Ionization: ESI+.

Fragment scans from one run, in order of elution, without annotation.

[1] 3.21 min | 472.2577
m/z 472.2578 (100) / 470.2460 (13) / 469.2469 (13) / 461.2668 (7) / 383.1646 (6) / 381.0022 (8) / 378.9635 (6) / 349.0963 (8) / 331.1992 (7) / 295.1199 (7) / 218.1019 (8) / 217.0854 (6) / 206.0932 (6) / 188.1041 (6) / 144.0725 (7) / 134.0926 (9) / 101.0600 (6) / 89.0593 (14).

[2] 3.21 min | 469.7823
m/z 468.2500 (92) / 465.0046 (46) / 380.0799 (69) / 376.8815 (65) / 356.1003 (69) / 282.9196 (46) / 271.2038 (77) / 219.0549 (46) / 214.1970 (79) / 207.0432 (65) / 191.0594 (52) / 188.1016 (67) / 186.9832 (50) / 154.9646 (52) / 133.0833 (87) / 124.0791 (65) / 123.9948 (48) / 101.0587 (100).

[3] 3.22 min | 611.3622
m/z 611.3670 (100) / 609.3426 (8) / 609.2416 (11) / 562.9774 (7) / 560.0833 (7) / 547.4881 (8) / 482.0471 (7) / 463.5504 (10) / 457.1469 (7) / 417.1208 (7) / 411.1624 (7) / 386.9426 (7) / 298.1134 (8) / 285.0130 (7) / 280.0717 (7) / 266.1202 (7) / 181.0716 (7) / 143.0462 (8).

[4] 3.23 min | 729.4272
m/z 729.4236 (100) / 682.1320 (6) / 669.1397 (7) / 641.6339 (6) / 622.0392 (8) / 610.2324 (7) / 562.6792 (6) / 558.0145 (6) / 525.1093 (10) / 511.1961 (6) / 509.0092 (7) / 382.9718 (6) / 352.1420 (6) / 348.0928 (6) / 347.1010 (12) / 260.0267 (8) / 181.0500 (7) / 135.0385 (6).

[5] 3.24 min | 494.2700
m/z 494.2694 (100) / 492.3108 (5) / 491.8102 (6) / 491.2270 (5) / 439.1393 (6) / 436.2717 (6) / 399.7910 (5) / 378.8736 (5) / 311.0218 (5) / 298.1684 (6) / 283.0762 (5) / 263.8747 (5) / 243.0738 (5) / 207.0544 (10) / 177.0044 (5) / 167.0669 (5) / 133.0841 (9) / 89.0659 (5).

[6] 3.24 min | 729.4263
m/z 729.4251 (100) / 707.6836 (7) / 687.1929 (6) / 614.0483 (5) / 565.2870 (7) / 559.0434 (8) / 452.0258 (6) / 430.1526 (5) / 416.7845 (7) / 407.2434 (6) / 405.0857 (6) / 327.9566 (6) / 317.0349 (10) / 279.0996 (6) / 253.9749 (6) / 210.0427 (7) / 133.0838 (6) / 127.0708 (8).

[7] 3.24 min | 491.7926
m/z 484.2762 (44) / 483.7847 (48) / 483.2785 (100) / 479.0612 (33) / 461.7703 (41) / 450.2645 (33) / 448.9797 (41) / 427.1497 (38) / 399.0888 (34) / 358.9454 (37) / 290.9306 (43) / 266.0770 (56) / 254.1332 (44) / 246.0489 (39) / 235.0907 (32) / 220.0407 (39) / 158.9277 (41) / 133.0890 (66).

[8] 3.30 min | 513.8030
m/z 512.2542 (37) / 509.3258 (36) / 505.2874 (95) / 491.0172 (39) / 483.2767 (40) / 467.2341 (43) / 454.5305 (49) / 454.0413 (45) / 441.0750 (37) / 356.9998 (45) / 266.9922 (39) / 248.9146 (39) / 225.0844 (34) / 209.0536 (34) / 205.0894 (46) / 200.1281 (54) / 166.0913 (100) / 127.1068 (37).

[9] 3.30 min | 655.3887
m/z 655.3873 (100) / 615.2002 (8) / 575.5545 (8) / 532.0729 (9) / 529.1373 (6) / 441.1355 (5) / 422.9912 (8) / 416.8990 (5) / 408.2205 (5) / 391.0084 (5) / 356.4330 (6) / 343.1710 (6) / 339.0088 (6) / 321.0796 (6) / 291.0301 (7) / 221.9989 (6) / 177.1113 (5) / 151.0844 (6).

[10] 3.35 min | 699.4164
m/z 699.4153 (100) / 697.3969 (20) / 697.3019 (12) / 697.2478 (21) / 644.9308 (9) / 619.0220 (9) / 610.2775 (9) / 472.0088 (13) / 458.4003 (8) / 429.1394 (8) / 399.8899 (11) / 368.0730 (8) / 339.1038 (12) / 336.6922 (10) / 314.8882 (10) / 310.9981 (8) / 238.9841 (11) / 183.0355 (10).

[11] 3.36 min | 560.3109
m/z 560.3114 (100) / 557.8204 (4) / 557.2876 (4) / 549.3218 (4) / 521.1511 (5) / 459.4771 (5) / 407.4977 (5) / 357.2455 (5) / 323.9579 (5) / 309.2503 (5) / 300.1641 (4) / 271.1442 (4) / 265.1954 (5) / 241.9360 (4) / 221.1332 (4) / 207.0599 (6) / 205.0779 (4) / 160.0507 (5).

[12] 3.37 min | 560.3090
m/z 560.3084 (100) / 558.3336 (4) / 557.8090 (6) / 557.2986 (14) / 549.8334 (4) / 549.3226 (3) / 531.8029 (3) / 505.8086 (3) / 466.0613 (3) / 447.1778 (4) / 434.6684 (3) / 400.1382 (3) / 305.0474 (3) / 298.1516 (3) / 219.0500 (3) / 175.1299 (3) / 133.0870 (3) / 89.0562 (3).

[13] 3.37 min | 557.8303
m/z 549.8127 (70) / 522.2773 (77) / 453.2816 (88) / 381.0774 (60) / 377.1658 (100) / 361.0309 (63) / 339.1167 (60) / 305.0281 (65) / 296.1186 (68) / 291.1946 (75) / 280.1871 (60) / 276.1529 (68) / 259.0636 (68) / 254.1705 (63) / 203.9856 (88) / 177.1092 (65) / 143.0013 (80) / 89.0551 (83).

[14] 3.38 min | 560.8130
m/z 560.8096 (100) / 558.7936 (15) / 549.3093 (18) / 542.7683 (10) / 427.2397 (15) / 400.4932 (10) / 393.2156 (12) / 365.8259 (15) / 337.0508 (11) / 254.1488 (11) / 241.1356 (10) / 221.1364 (20) / 210.1139 (13) / 165.1269 (11) / 155.0999 (21) / 133.0829 (16) / 117.0919 (12) / 100.9360 (12).

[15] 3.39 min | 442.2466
m/z 442.2500 (100) / 440.0247 (8) / 439.2306 (18) / 423.1181 (8) / 419.9821 (10) / 357.3231 (10) / 247.0872 (8) / 229.9188 (13) / 224.1188 (9) / 218.0423 (11) / 211.0280 (10) / 201.0464 (8) / 196.0268 (8) / 192.9619 (10) / 177.1142 (9) / 145.1063 (11) / 144.0732 (8) / 133.0869 (13).

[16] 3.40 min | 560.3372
m/z 549.3235 (20) / 539.1726 (18) / 512.9409 (24) / 484.9073 (19) / 454.9852 (22) / 415.0427 (20) / 287.1744 (22) / 282.1004 (25) / 254.1399 (21) / 245.0661 (19) / 243.1557 (22) / 221.1357 (56) / 177.1157 (70) / 155.1018 (56) / 133.0845 (70) / 124.0771 (19) / 102.0654 (31) / 89.0583 (100).

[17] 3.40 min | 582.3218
m/z 582.3255 (100) / 580.3208 (7) / 579.8144 (9) / 579.3145 (10) / 571.3277 (4) / 558.0056 (5) / 526.5161 (4) / 468.5464 (4) / 451.0928 (5) / 311.1080 (4) / 280.9640 (4) / 265.9424 (4) / 255.1485 (3) / 211.9312 (5) / 211.0497 (4) / 184.0734 (14) / 179.0710 (4) / 131.0496 (4).

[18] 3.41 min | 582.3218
m/z 582.3209 (100) / 580.3585 (7) / 579.8468 (9) / 579.2948 (7) / 571.3339 (5) / 563.4064 (4) / 558.0174 (4) / 523.2317 (5) / 514.6693 (4) / 513.7049 (4) / 451.4201 (4) / 420.1084 (3) / 391.9738 (3) / 386.7390 (4) / 290.9289 (4) / 184.0718 (4) / 144.0753 (7) / 89.0605 (5).

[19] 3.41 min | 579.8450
m/z 531.6908 (66) / 525.2873 (66) / 484.1543 (68) / 474.0668 (61) / 451.2737 (100) / 439.4648 (61) / 418.9844 (59) / 319.0919 (56) / 314.9990 (66) / 276.1543 (78) / 275.1659 (63) / 271.0760 (83) / 251.0885 (90) / 223.9602 (85) / 219.0259 (76) / 168.1058 (61) / 167.1046 (56) / 158.1087 (68).

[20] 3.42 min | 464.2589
m/z 464.2628 (100) / 462.2536 (17) / 461.7525 (8) / 461.2572 (12) / 454.0643 (11) / 426.0650 (8) / 422.0900 (8) / 397.1404 (6) / 392.9943 (7) / 343.0847 (7) / 314.2286 (9) / 282.9943 (7) / 188.1017 (8) / 177.1114 (11) / 166.0819 (10) / 151.0835 (8) / 113.0603 (8) / 104.8819 (6).

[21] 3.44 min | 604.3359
m/z 604.3342 (100) / 601.8414 (11) / 601.3315 (5) / 593.8510 (4) / 581.5613 (4) / 544.4477 (5) / 479.2274 (4) / 439.2229 (3) / 402.9615 (3) / 342.1826 (4) / 337.2123 (3) / 278.0953 (3) / 277.1191 (6) / 247.0873 (4) / 177.1113 (7) / 143.0697 (3) / 136.1003 (3) / 134.0822 (4).

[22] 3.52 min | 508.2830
m/z 508.2852 (100) / 506.2803 (11) / 505.7815 (9) / 505.2440 (13) / 494.1953 (10) / 445.8659 (11) / 434.9890 (11) / 396.1113 (9) / 351.9135 (12) / 328.9219 (10) / 264.0739 (8) / 221.1392 (12) / 199.1178 (10) / 177.1008 (10) / 168.1072 (12) / 153.0886 (11) / 123.0786 (11) / 89.0584 (8).

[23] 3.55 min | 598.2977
m/z 598.2983 (100) / 596.3751 (12) / 596.3246 (10) / 596.2573 (5) / 595.3613 (18) / 595.2816 (7) / 536.4626 (5) / 536.3503 (5) / 533.1218 (7) / 512.1304 (5) / 435.1319 (5) / 411.1123 (6) / 390.0638 (7) / 355.0023 (7) / 184.0715 (63) / 133.0833 (9) / 124.9989 (7) / 111.0787 (5).

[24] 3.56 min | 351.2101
m/z 351.2146 (100) / 338.0562 (6) / 333.1765 (9) / 332.9390 (5) / 320.0829 (5) / 290.0854 (5) / 279.2299 (6) / 271.2079 (5) / 268.9524 (5) / 223.9607 (6) / 205.0650 (5) / 205.0061 (7) / 191.1553 (5) / 179.1018 (8) / 169.1132 (7) / 147.9924 (5) / 135.1119 (5) / 109.0378 (6).

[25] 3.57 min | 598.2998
m/z 598.2985 (48) / 595.3635 (16) / 595.2531 (9) / 571.7963 (11) / 463.4437 (10) / 421.1213 (10) / 421.0366 (8) / 326.1106 (8) / 306.9821 (8) / 302.8890 (10) / 270.9770 (16) / 250.1282 (8) / 224.0483 (8) / 219.1107 (9) / 212.0227 (10) / 185.0725 (17) / 184.0725 (100) / 80.0539 (11).

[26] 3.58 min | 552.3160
m/z 550.2092 (44) / 549.2970 (100) / 541.8254 (38) / 533.3087 (43) / 449.1352 (49) / 436.0775 (40) / 435.2110 (53) / 377.0662 (42) / 329.1107 (39) / 303.9673 (38) / 279.1813 (69) / 233.0719 (39) / 184.9384 (39) / 163.1126 (39) / 155.0962 (45) / 133.0827 (51) / 117.0886 (64) / 89.0606 (79).

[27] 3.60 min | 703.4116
m/z 700.9935 (8) / 644.9230 (8) / 644.0145 (100) / 602.0178 (8) / 529.0635 (10) / 503.5164 (13) / 419.8932 (11) / 417.0320 (10) / 407.1227 (8) / 397.1444 (7) / 259.0545 (11) / 258.9875 (9) / 232.1249 (11) / 230.1493 (7) / 225.9267 (9) / 177.1037 (10) / 120.9870 (8) / 107.0473 (9).

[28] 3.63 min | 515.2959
m/z 513.2926 (92) / 513.1489 (67) / 512.2785 (100) / 511.0541 (65) / 504.8079 (82) / 410.4986 (72) / 387.0308 (90) / 380.9660 (62) / 354.0966 (82) / 326.9890 (75) / 303.1063 (62) / 284.9236 (82) / 273.9877 (75) / 215.1385 (95) / 210.1247 (100) / 197.0216 (62) / 155.0974 (80) / 107.0838 (72).

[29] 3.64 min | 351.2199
m/z 349.1992 (100) / 334.9619 (26) / 333.2029 (34) / 328.7531 (30) / 311.9464 (30) / 307.9900 (28) / 302.9406 (26) / 296.0676 (30) / 279.0569 (36) / 251.1838 (39) / 251.1390 (33) / 251.1015 (28) / 241.1069 (33) / 233.1519 (26) / 231.0577 (29) / 194.0627 (29) / 151.1079 (45) / 95.0833 (43).

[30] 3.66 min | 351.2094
m/z 349.1936 (100) / 349.1527 (48) / 333.2009 (55) / 329.1395 (48) / 318.7465 (80) / 313.0848 (93) / 303.1893 (45) / 281.1009 (55) / 279.0504 (55) / 275.9492 (48) / 259.0865 (48) / 257.9700 (70) / 250.8495 (55) / 216.9599 (48) / 193.0848 (64) / 187.1499 (55) / 161.0972 (48) / 145.0161 (66).

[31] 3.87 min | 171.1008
m/z 171.0994 (100) / 169.0453 (4) / 153.0952 (6) / 150.0090 (5) / 129.9732 (4) / 125.0937 (12) / 125.0631 (4) / 119.0306 (6) / 112.0177 (6) / 107.0823 (25) / 105.0337 (5) / 101.0214 (22) / 99.0433 (23) / 97.0975 (6) / 97.0336 (4) / 85.0677 (10) / 81.0683 (6) / 79.0513 (6).

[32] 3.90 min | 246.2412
m/z 246.2422 (100) / 229.1432 (4) / 229.0754 (6) / 221.0315 (4) / 217.0244 (4) / 215.9927 (5) / 210.2182 (4) / 206.9682 (5) / 175.9602 (5) / 159.0308 (5) / 125.0951 (5) / 117.9917 (3) / 113.0588 (3) / 107.0163 (9) / 99.0430 (3).

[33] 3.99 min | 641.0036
m/z 637.8889 (52) / 631.8313 (54) / 623.2742 (48) / 619.3859 (50) / 619.3317 (75) / 602.0443 (100) / 574.3161 (56) / 522.0009 (50) / 511.1955 (52) / 510.6119 (56) / 483.7801 (52) / 439.1067 (52) / 364.6692 (69) / 345.1407 (58) / 332.9325 (79) / 301.9946 (62) / 248.9776 (85) / 127.0738 (52).

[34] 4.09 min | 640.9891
m/z 602.0231 (49) / 582.0165 (55) / 541.2042 (34) / 511.8764 (39) / 490.0852 (44) / 487.6848 (34) / 474.0876 (37) / 465.4691 (41) / 455.9761 (46) / 454.0560 (34) / 375.2562 (37) / 276.1551 (34) / 270.8387 (36) / 168.1121 (38) / 146.0967 (43) / 133.0850 (100) / 102.0685 (38) / 89.0593 (46).

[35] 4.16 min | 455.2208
m/z 455.2235 (100) / 453.2062 (10) / 452.2578 (13) / 435.5198 (8) / 388.8903 (6) / 369.0845 (7) / 332.1879 (6) / 310.3741 (14) / 271.0462 (8) / 250.2024 (6) / 237.0102 (6) / 190.0928 (7) / 166.0940 (8) / 143.0837 (8) / 140.0547 (6) / 135.0770 (9) / 116.0745 (9) / 113.0219 (8).

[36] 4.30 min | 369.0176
m/z 364.1625 (83) / 360.0094 (100) / 350.0018 (76) / 329.9480 (100) / 327.4079 (97) / 287.0439 (90) / 265.0862 (69) / 261.0959 (79) / 251.1175 (83) / 247.8981 (93) / 247.1700 (79) / 243.0886 (90) / 225.8958 (97) / 212.9117 (86) / 171.1154 (72) / 164.9198 (79) / 157.0019 (72) / 155.0969 (93).

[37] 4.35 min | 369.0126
m/z 360.0104 (52) / 358.0068 (64) / 357.7744 (50) / 349.0995 (56) / 349.0062 (100) / 348.7506 (72) / 348.0487 (52) / 338.0064 (50) / 316.0336 (62) / 309.9477 (92) / 276.9961 (66) / 247.9260 (76) / 243.9451 (88) / 229.9182 (58) / 214.0679 (52) / 196.0256 (60) / 176.9827 (50) / 156.9955 (68).

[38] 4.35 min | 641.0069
m/z 641.0095 (75) / 639.3539 (49) / 638.3150 (100) / 631.0125 (43) / 602.0213 (51) / 593.2891 (41) / 591.0555 (40) / 576.5559 (51) / 371.2375 (44) / 359.0565 (43) / 322.9280 (38) / 319.2509 (60) / 313.3640 (59) / 265.0548 (40) / 256.9622 (49) / 216.9519 (44) / 187.1408 (52) / 180.0834 (38).

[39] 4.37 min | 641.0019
m/z 640.9969 (55) / 639.4001 (58) / 622.0353 (100) / 602.0399 (49) / 582.0108 (51) / 549.4840 (57) / 526.3405 (53) / 457.7763 (51) / 441.0579 (49) / 431.1255 (57) / 362.0101 (51) / 348.9927 (53) / 265.1174 (53) / 228.0763 (70) / 143.1143 (51) / 115.0699 (68) / 89.0590 (72) / 80.0519 (57).

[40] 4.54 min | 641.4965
m/z 639.3235 (66) / 622.7379 (66) / 602.0216 (100) / 508.0639 (56) / 452.7823 (76) / 451.2092 (52) / 436.9391 (64) / 430.0860 (52) / 390.9677 (58) / 375.0036 (52) / 366.1606 (50) / 348.0374 (52) / 333.8308 (66) / 323.0880 (52) / 314.1552 (66) / 303.0956 (52) / 256.0575 (58) / 255.1578 (50).

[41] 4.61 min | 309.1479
m/z 309.1509 (100) / 307.1517 (14) / 290.2320 (13) / 284.0860 (11) / 239.0935 (10) / 207.0805 (11) / 206.1259 (11) / 184.9777 (9) / 174.0732 (9) / 162.0671 (48) / 157.0662 (13) / 148.0835 (9) / 145.1058 (8) / 133.0672 (19) / 130.0422 (9) / 121.0975 (11) / 107.0500 (17) / 99.9848 (9).

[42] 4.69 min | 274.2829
m/z 256.2567 (93) / 255.0630 (58) / 254.2446 (42) / 240.0160 (47) / 230.2541 (44) / 212.2367 (38) / 203.0931 (91) / 201.0417 (38) / 196.1061 (56) / 187.1061 (40) / 185.0250 (36) / 183.9738 (69) / 174.0182 (82) / 168.1784 (42) / 106.0866 (100) / 102.0864 (51) / 86.0598 (36) / 85.0639 (82).

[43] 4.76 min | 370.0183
m/z 360.0077 (86) / 358.0092 (68) / 339.0256 (70) / 336.0121 (100) / 328.6908 (92) / 327.9954 (70) / 327.9708 (62) / 305.0318 (86) / 286.9926 (65) / 278.1765 (78) / 245.9543 (68) / 224.9390 (81) / 211.0605 (73) / 196.9212 (73) / 185.9453 (62) / 168.0013 (70) / 163.1068 (84) / 120.9746 (89).

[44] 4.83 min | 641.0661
m/z 639.3340 (100) / 638.3587 (63) / 619.3035 (51) / 607.1210 (54) / 599.2625 (51) / 525.4714 (56) / 481.2413 (63) / 438.0256 (46) / 371.7770 (47) / 360.9544 (44) / 334.2093 (47) / 329.0681 (70) / 320.0219 (46) / 315.0318 (49) / 229.1547 (53) / 165.0325 (54) / 142.0368 (46) / 133.0872 (96).

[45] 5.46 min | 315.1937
m/z 315.1972 (100) / 313.1831 (12) / 297.1122 (9) / 279.2358 (6) / 273.1584 (7) / 263.9496 (6) / 257.9898 (6) / 255.1268 (8) / 213.1266 (13) / 210.1329 (5) / 209.1298 (5) / 199.1095 (11) / 187.1111 (41) / 181.0722 (8) / 171.0775 (12) / 149.0567 (7) / 116.9835 (5) / 107.0887 (7).

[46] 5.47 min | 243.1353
m/z 243.1345 (100) / 240.1002 (6) / 221.0691 (4) / 210.1417 (5) / 197.0939 (4) / 139.0569 (7).

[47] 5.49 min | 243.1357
m/z 243.1349 (100) / 232.1320 (8) / 210.1255 (9) / 209.0293 (6) / 191.0198 (5) / 185.0466 (5) / 182.1599 (5) / 178.9616 (5) / 98.9735 (6) / 97.1065 (7) / 83.0198 (11).

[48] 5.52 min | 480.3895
m/z 480.3932 (100) / 478.4149 (17) / 478.3876 (13) / 440.0085 (12) / 413.2417 (9) / 410.1755 (9) / 393.1454 (13) / 350.3487 (13) / 350.3136 (36) / 306.1438 (9) / 282.3008 (15) / 280.1833 (11) / 278.9850 (10) / 262.9882 (9) / 261.1747 (12) / 225.9400 (13) / 221.1174 (10) / 200.1023 (10).

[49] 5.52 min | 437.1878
m/z 435.3744 (100) / 435.2982 (45) / 435.2578 (55) / 432.1696 (41) / 425.1764 (55) / 417.2726 (43) / 390.1770 (59) / 389.6729 (43) / 385.1819 (57) / 378.0931 (57) / 328.1878 (60) / 266.9733 (64) / 265.0558 (47) / 227.0539 (84) / 200.1395 (55) / 187.1324 (45) / 157.1010 (88) / 116.9845 (45).

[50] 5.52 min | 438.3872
m/z 438.3870 (79) / 436.3214 (13) / 436.2432 (26) / 435.3716 (19) / 416.1967 (13) / 405.1771 (13) / 398.0138 (34) / 391.1906 (15) / 369.1377 (15) / 364.8819 (16) / 326.9011 (21) / 258.9939 (16) / 257.9454 (13) / 246.0867 (15) / 191.9746 (17) / 168.9446 (13) / 158.1027 (15) / 157.0974 (100).

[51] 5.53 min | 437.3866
m/z 437.3841 (100) / 435.3717 (14) / 435.3244 (43) / 435.2825 (11) / 434.6931 (8) / 405.0490 (9) / 360.0169 (7) / 354.2229 (7) / 278.1323 (7) / 260.1210 (10) / 233.0898 (9) / 228.1069 (8) / 199.1228 (8) / 158.9994 (7) / 157.1153 (7) / 157.0956 (24) / 139.0918 (7) / 89.0592 (9).

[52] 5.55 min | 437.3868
m/z 437.3861 (100) / 435.3751 (11) / 435.3204 (34) / 435.2661 (5) / 435.1996 (7) / 415.9858 (7) / 384.9408 (6) / 381.6699 (7) / 363.1358 (6) / 355.3873 (6) / 349.0931 (6) / 254.1781 (5) / 198.0148 (5) / 197.1896 (5) / 157.0988 (17) / 149.0188 (7) / 137.1281 (6) / 111.0542 (13).

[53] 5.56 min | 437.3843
m/z 437.3870 (100) / 435.3770 (13) / 435.3102 (26) / 435.2003 (6) / 405.4976 (5) / 392.6992 (5) / 382.0234 (8) / 378.9464 (6) / 344.1810 (5) / 272.0633 (6) / 265.1356 (5) / 259.1029 (6) / 251.0793 (6) / 217.9858 (5) / 205.0777 (5) / 204.0898 (5) / 157.0964 (21) / 153.1234 (5).

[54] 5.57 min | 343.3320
m/z 343.3353 (90) / 341.3090 (8) / 341.2744 (14) / 327.2913 (10) / 326.2993 (19) / 317.9741 (10) / 310.1115 (8) / 302.2528 (10) / 284.2845 (10) / 283.2720 (10) / 282.2793 (100) / 264.0229 (9) / 257.0143 (9) / 255.0110 (9) / 249.1369 (11) / 241.9514 (8) / 163.0813 (8) / 121.1042 (11).

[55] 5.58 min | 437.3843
m/z 437.3832 (100) / 435.3659 (25) / 435.3154 (25) / 430.0631 (8) / 394.8994 (5) / 394.3461 (5) / 389.0329 (8) / 345.2528 (6) / 339.1974 (7) / 325.3171 (8) / 279.1957 (5) / 231.0867 (6) / 157.0965 (52) / 154.0894 (6) / 147.0714 (5) / 139.0839 (15) / 136.0743 (5) / 110.9695 (6).

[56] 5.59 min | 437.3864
m/z 437.3869 (100) / 435.4062 (5) / 435.3496 (9) / 435.3084 (21) / 417.8845 (5) / 407.1382 (8) / 383.4382 (7) / 375.2442 (5) / 335.2209 (6) / 317.1100 (7) / 307.3182 (8) / 270.0926 (8) / 157.0947 (27) / 143.0298 (10) / 117.0694 (8) / 113.0723 (8) / 99.9876 (5) / 95.0801 (6).

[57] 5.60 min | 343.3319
m/z 343.3340 (100) / 341.2038 (5) / 332.2202 (4) / 326.3145 (11) / 326.2881 (5) / 323.1560 (4) / 317.0168 (5) / 312.1781 (5) / 290.0829 (5) / 283.2816 (28) / 282.3223 (6) / 282.2786 (74) / 282.2045 (5) / 269.1473 (5) / 225.0274 (7) / 105.0887 (5) / 87.0519 (4) / 85.0947 (4).

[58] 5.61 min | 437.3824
m/z 437.3841 (100) / 435.3206 (10) / 426.7602 (7) / 408.1933 (5) / 391.9788 (5) / 356.1783 (5) / 337.2205 (5) / 325.3215 (10) / 325.0615 (6) / 263.2039 (5) / 261.1026 (5) / 249.2610 (6) / 203.1811 (6) / 201.0546 (5) / 157.0960 (42) / 139.0853 (5) / 111.1170 (6) / 107.0892 (8).

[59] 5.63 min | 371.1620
m/z 371.1658 (100) / 369.2942 (11) / 362.0557 (12) / 358.0033 (28) / 357.0132 (23) / 351.2112 (16) / 349.0028 (29) / 346.2115 (12) / 339.0087 (14) / 338.0040 (17) / 337.7379 (14) / 328.1068 (13) / 320.7203 (12) / 308.0022 (14) / 271.9298 (21) / 254.9267 (10) / 249.1517 (12) / 209.9554 (10).

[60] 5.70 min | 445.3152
m/z 445.3152 (100) / 442.1957 (9) / 438.1917 (11) / 437.1857 (23) / 419.1776 (36) / 415.2709 (6) / 409.3679 (7) / 403.1612 (9) / 401.1688 (27) / 392.6626 (9) / 366.1563 (6) / 310.1922 (12) / 295.0162 (9) / 277.0107 (12) / 222.9734 (7) / 189.0869 (7) / 142.0728 (8) / 109.1066 (7).

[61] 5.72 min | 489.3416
m/z 489.3382 (99) / 460.1911 (23) / 442.1874 (74) / 441.1932 (11) / 438.1903 (33) / 437.1868 (77) / 424.1819 (33) / 421.1746 (17) / 420.1844 (24) / 419.1811 (100) / 401.1686 (83) / 383.1598 (17) / 295.0216 (11) / 277.0329 (24) / 277.0058 (33) / 222.9752 (17) / 155.1031 (10) / 82.9426 (10).

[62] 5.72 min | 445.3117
m/z 445.3155 (100) / 442.1826 (7) / 437.1824 (24) / 426.0224 (8) / 419.1765 (37) / 402.1565 (8) / 401.1649 (31) / 400.2014 (12) / 394.6783 (11) / 383.6978 (11) / 383.1746 (8) / 356.1732 (7) / 351.2219 (7) / 277.0001 (10) / 241.9937 (10) / 198.9586 (7) / 153.0839 (7) / 133.1011 (8).

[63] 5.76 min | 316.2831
m/z 316.2861 (100) / 304.1587 (4) / 299.2680 (6) / 298.2705 (7) / 291.9252 (3) / 287.0028 (5) / 281.2083 (4) / 272.9428 (5) / 266.9602 (5) / 255.2345 (14) / 254.1858 (5) / 250.9510 (6) / 219.1044 (3) / 173.1251 (3) / 150.0630 (5) / 107.0861 (4) / 106.0843 (69) / 88.0751 (14).

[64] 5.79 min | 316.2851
m/z 316.2864 (58) / 298.2722 (7) / 288.9107 (7) / 287.1951 (7) / 285.0689 (8) / 282.0812 (6) / 270.9962 (8) / 256.2292 (11) / 205.1863 (8) / 191.0869 (6) / 149.0481 (6) / 141.9879 (8) / 136.9214 (6) / 131.0717 (8) / 106.0843 (100) / 88.0751 (16) / 87.0425 (6) / 84.9596 (6).

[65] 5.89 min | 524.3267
m/z 524.3265 (100) / 522.6437 (7) / 522.3168 (8) / 521.3255 (30) / 520.8071 (7) / 503.2510 (8) / 481.5163 (8) / 469.3341 (7) / 457.1967 (7) / 433.1974 (10) / 341.2080 (7) / 308.2677 (9) / 307.2590 (21) / 272.0634 (9) / 240.1132 (8) / 221.1410 (9) / 199.1159 (11) / 175.0942 (7).

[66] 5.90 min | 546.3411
m/z 546.3372 (100) / 543.3265 (9) / 542.7633 (7) / 528.3093 (8) / 494.0048 (7) / 459.3117 (7) / 434.1399 (7) / 415.2292 (8) / 409.0818 (12) / 314.9429 (8) / 308.1443 (9) / 307.2662 (23) / 268.8547 (7) / 227.1262 (7) / 206.0590 (9) / 144.0757 (7) / 125.0592 (7) / 109.1026 (7).

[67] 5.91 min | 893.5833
m/z 893.5841 (100) / 891.5040 (5) / 698.8235 (5) / 599.1710 (4) / 583.7427 (5) / 554.5419 (4) / 534.2353 (4) / 529.9230 (4) / 523.4976 (4) / 437.3328 (4) / 433.1753 (5) / 325.3194 (4) / 319.2487 (4) / 297.1241 (4) / 287.1450 (4) / 245.0748 (4) / 187.1349 (3) / 153.0836 (3).

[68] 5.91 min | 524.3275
m/z 524.3259 (100) / 521.8062 (9) / 521.3181 (7) / 492.6501 (6) / 483.4326 (7) / 442.0862 (6) / 415.1991 (7) / 392.1960 (6) / 385.1798 (7) / 342.3122 (6) / 340.3434 (6) / 292.1722 (6) / 250.0497 (6) / 213.1672 (8) / 207.0575 (6) / 127.0671 (7) / 121.1020 (7) / 93.0701 (6).

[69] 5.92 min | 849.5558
m/z 849.5540 (100) / 847.6080 (3) / 847.5007 (4) / 807.1381 (3) / 802.3943 (2) / 800.1041 (4) / 779.9356 (3) / 709.9003 (3) / 697.8272 (3) / 645.0052 (3) / 522.7386 (2) / 520.0524 (3) / 511.3048 (3) / 492.1304 (3) / 401.1685 (3) / 307.2655 (4) / 184.0717 (3) / 140.9956 (3).

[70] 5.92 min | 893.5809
m/z 893.5814 (100) / 891.3695 (5) / 890.0566 (3) / 801.1887 (3) / 682.3802 (4) / 675.2468 (3) / 618.9624 (3) / 509.6004 (4) / 480.3099 (3) / 427.1403 (3) / 422.9584 (4) / 391.0707 (3) / 373.1558 (3) / 308.8039 (4) / 224.1017 (3) / 219.1743 (4) / 135.1181 (6) / 133.0844 (3).

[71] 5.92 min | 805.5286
m/z 805.5291 (100) / 803.5782 (5) / 773.3817 (4) / 692.4255 (4) / 691.4139 (5) / 622.0355 (7) / 615.7698 (4) / 603.5239 (4) / 600.3683 (4) / 528.2899 (4) / 528.1308 (4) / 527.3002 (4) / 507.2751 (4) / 398.8304 (4) / 360.1684 (4) / 359.6724 (5) / 165.0899 (4) / 123.0581 (5).

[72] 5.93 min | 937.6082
m/z 937.6114 (100) / 934.7369 (7) / 924.9964 (6) / 901.0267 (7) / 629.9457 (6) / 628.9793 (7) / 627.0823 (5) / 572.1599 (8) / 570.7134 (6) / 564.1176 (6) / 544.7596 (10) / 516.3695 (8) / 488.2059 (8) / 471.0234 (7) / 455.1763 (7) / 454.2621 (6) / 416.1897 (6) / 179.1203 (9).

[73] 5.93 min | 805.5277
m/z 805.5297 (100) / 796.9941 (4) / 771.1936 (4) / 752.3036 (3) / 698.1639 (3) / 693.5219 (4) / 666.5577 (3) / 645.2516 (5) / 640.9697 (4) / 600.3777 (4) / 492.2192 (3) / 462.5096 (4) / 452.7670 (3) / 432.2352 (4) / 340.8901 (3) / 199.0408 (3) / 196.0990 (3) / 173.1290 (4).

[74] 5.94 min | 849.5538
m/z 849.5499 (100) / 828.9955 (9) / 806.2984 (8) / 802.9999 (9) / 785.2415 (8) / 735.4517 (7) / 681.3973 (7) / 638.7943 (8) / 633.7023 (10) / 455.8421 (7) / 395.7668 (7) / 389.1820 (7) / 307.2636 (17) / 279.0883 (7) / 267.1638 (9) / 222.1428 (7) / 205.0795 (7) / 177.0369 (7).
